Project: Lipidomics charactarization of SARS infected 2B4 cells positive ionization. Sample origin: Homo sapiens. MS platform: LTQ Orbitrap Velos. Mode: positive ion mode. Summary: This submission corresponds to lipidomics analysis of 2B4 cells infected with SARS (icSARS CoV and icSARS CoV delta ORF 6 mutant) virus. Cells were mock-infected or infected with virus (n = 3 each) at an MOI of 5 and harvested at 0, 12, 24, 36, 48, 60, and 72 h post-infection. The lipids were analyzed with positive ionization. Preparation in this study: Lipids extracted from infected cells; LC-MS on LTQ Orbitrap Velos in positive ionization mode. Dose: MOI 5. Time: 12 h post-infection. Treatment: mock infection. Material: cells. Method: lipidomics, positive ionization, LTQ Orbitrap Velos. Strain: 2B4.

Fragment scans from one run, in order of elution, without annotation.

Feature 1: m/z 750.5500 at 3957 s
"n","mass/charge","abundance"
"1","183.9956","5"
"2","266.3297","3"
"3","359.2944","7"
"4","361.2221","17"
"5","364.2325","100"
"6","365.2283","8"
"7","366.2802","3"
"8","386.2534","3"
"9","387.2686","42"
"10","390.2483","69"
"11","392.2677","25"
"12","609.5101","14"
"13","626.6354","4"
"14","707.6086","4"
"15","732.5521","34"

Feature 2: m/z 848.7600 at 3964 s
"n","mass/charge","abundance"
"1","547.5187","18"
"2","548.5104","47"
"3","549.5175","70"
"4","550.5271","5"
"5","551.5309","11"
"6","563.5463","3"
"7","575.5589","42"
"8","576.5475","73"
"9","577.5426","100"
"10","578.5633","3"
"11","593.4420","3"
"12","602.5518","5"
"13","603.5540","12"
"14","604.5789","6"
"15","605.5530","7"
"16","621.5297","2"
"17","830.7524","8"
"18","831.7620","41"

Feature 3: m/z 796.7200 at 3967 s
"n","mass/charge","abundance"
"1","184.0196","9"
"2","495.4635","19"
"3","496.4590","52"
"4","497.4649","49"
"5","521.4732","13"
"6","522.4845","43"
"7","523.4693","64"
"8","524.4904","31"
"9","525.4949","33"
"10","549.5243","19"
"11","550.5223","76"
"12","551.4932","100"
"13","577.5377","4"
"14","578.5433","20"
"15","579.5403","32"
"16","655.6094","6"
"17","737.5524","5"
"18","779.7188","23"

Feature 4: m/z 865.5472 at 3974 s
"n","mass/charge","abundance"
"1","339.9845","11"
"2","473.5057","62"
"3","491.5131","100"
"4","806.7220","2"
"5","847.8495","3"
"6","848.5554","12"

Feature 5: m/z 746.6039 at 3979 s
"n","mass/charge","abundance"
"1","184.0187","100"
"2","605.5692","71"
"3","606.4036","3"
"4","703.4669","10"

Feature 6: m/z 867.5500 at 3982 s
"n","mass/charge","abundance"
"1","339.9495","10"
"2","340.9734","4"
"3","341.9702","6"
"4","377.4252","3"
"5","473.5192","43"
"6","474.5223","28"
"7","475.5218","53"
"8","491.5142","71"
"9","492.5208","51"
"10","493.5139","100"
"11","782.6646","21"
"12","807.6843","4"
"13","808.6676","8"
"14","849.7587","9"
"15","850.5159","21"

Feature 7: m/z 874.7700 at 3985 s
"n","mass/charge","abundance"
"1","550.5200","4"
"2","551.5020","5"
"3","573.4874","14"
"4","574.5174","41"
"5","575.4988","63"
"6","576.5134","32"
"7","577.5123","41"
"8","600.5205","3"
"9","601.5526","24"
"10","602.5424","41"
"11","603.5417","61"
"12","604.5674","5"
"13","605.5275","6"
"14","619.4803","4"
"15","629.5752","3"
"16","689.6481","3"
"17","839.7324","14"
"18","857.7652","100"

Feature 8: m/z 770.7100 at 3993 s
"n","mass/charge","abundance"
"1","184.0201","28"
"2","468.3862","3"
"3","495.4462","21"
"4","496.4503","67"
"5","497.4529","66"
"6","523.4923","20"
"7","524.4818","81"
"8","525.4798","100"
"9","551.5314","5"
"10","552.5302","18"
"11","553.5215","26"
"12","577.5633","3"
"13","628.5741","3"
"14","629.5618","41"
"15","711.6342","12"
"16","727.4667","7"
"17","728.4651","3"
"18","753.5579","5"

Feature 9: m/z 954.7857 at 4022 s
"n","mass/charge","abundance"
"1","351.1757","2"
"2","604.6378","1"
"3","609.5118","16"
"4","625.5916","9"
"5","626.5302","14"
"6","627.5190","2"
"7","649.6331","1"
"8","650.6332","1"
"9","654.5757","1"
"10","670.5007","2"
"11","671.5176","10"
"12","672.5269","22"
"13","673.5469","4"
"14","697.5964","9"
"15","698.5446","4"
"16","936.7946","1"
"17","937.8026","14"
"18","954.7750","100"

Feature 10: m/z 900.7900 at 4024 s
"n","mass/charge","abundance"
"1","550.5226","10"
"2","551.5405","9"
"3","553.5331","4"
"4","554.5537","5"
"5","577.5155","6"
"6","578.5461","6"
"7","579.5365","8"
"8","600.5402","6"
"9","601.5401","12"
"10","603.5762","4"
"11","626.5525","8"
"12","627.5668","11"
"13","628.5540","4"
"14","629.5864","5"
"15","645.5363","7"
"16","655.5854","4"
"17","865.7898","6"
"18","883.7850","100"

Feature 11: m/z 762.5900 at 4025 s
"n","mass/charge","abundance"
"1","184.0223","100"
"2","184.9977","23"
"3","186.0026","11"
"4","378.3238","4"
"5","577.5263","24"
"6","621.6343","4"
"7","744.6348","2"

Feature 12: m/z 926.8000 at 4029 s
"n","mass/charge","abundance"
"1","576.5325","6"
"2","577.5245","8"
"3","578.5323","11"
"4","579.5065","12"
"5","580.5438","4"
"6","603.5526","6"
"7","604.5519","15"
"8","605.5362","17"
"9","625.4987","4"
"10","626.5272","13"
"11","627.5315","18"
"12","652.5322","7"
"13","653.5471","12"
"14","654.6019","4"
"15","655.5490","5"
"16","891.7878","6"
"17","909.7717","100"
"18","910.4930","4"
